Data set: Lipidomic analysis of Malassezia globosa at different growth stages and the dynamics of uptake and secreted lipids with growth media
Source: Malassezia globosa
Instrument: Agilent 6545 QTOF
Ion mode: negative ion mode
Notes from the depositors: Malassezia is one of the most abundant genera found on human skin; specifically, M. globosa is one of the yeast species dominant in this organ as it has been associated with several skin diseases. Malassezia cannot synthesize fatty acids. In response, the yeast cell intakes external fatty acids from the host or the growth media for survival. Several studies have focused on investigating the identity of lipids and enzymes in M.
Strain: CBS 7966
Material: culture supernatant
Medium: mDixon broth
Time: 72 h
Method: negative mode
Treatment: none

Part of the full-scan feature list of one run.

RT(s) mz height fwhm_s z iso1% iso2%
1640 190.020 1.1e3 12 - - -
1641 232.013 1.5e3 5 - - -
1641 250.021 1.0e3 4 - - -
1641 156.014 1.1e3 5 - - -
1641 151.000 1.2e3 11 - - -
1643 193.012 1.6e3 7 - - -
1643 325.186 9.8e2 6 - - -
1643 247.025 9.6e2 11 - - -
1644 235.024 1.1e3 2 - - -
1644 219.010 9.0e2 3 - - -
1644 206.014 1.4e3 15 - - -
1645 187.004 2.0e3 7 - - -
1645 233.009 2.0e3 17 - - -
1645 207.010 1.8e3 16 - - -
1645 129.021 1.4e3 18 - - -
1646 220.027 2.2e3 12 - - -
1646 249.021 1.8e3 15 - - -
1646 311.169 9.7e2 3 - - -
1647 201.023 1.6e3 6 - - -
1648 192.015 1.4e3 6 - - -
1649 247.026 1.1e3 4 - - -
1650 193.011 1.6e3 7 - - -
1650 214.832 9.1e2 7 - - -
1650 219.029 1.5e3 8 - - -
1651 160.008 2.3e3 22 - - -
1652 246.026 1.3e3 7 - - -
1652 195.007 9.0e2 10 - - -
1654 176.020 2.1e3 15 - - -
1655 116.929 1.1e3 2 - - -
1655 218.032 1.4e3 8 - - -
1658 339.328 9.4e2 8 - - -
1658 175.022 1.5e3 6 - - -
1659 207.009 1.2e3 6 - - -
1659 214.832 9.8e2 8 - - -
1659 264.034 1.1e3 5 - - -
1659 223.022 1.6e3 14 - - -
1659 146.908 1.2e3 2 - - -
1660 221.024 1.9e3 33 - - -
1660 247.023 1.4e3 4 - - -
1664 153.016 1.5e3 3 - - -
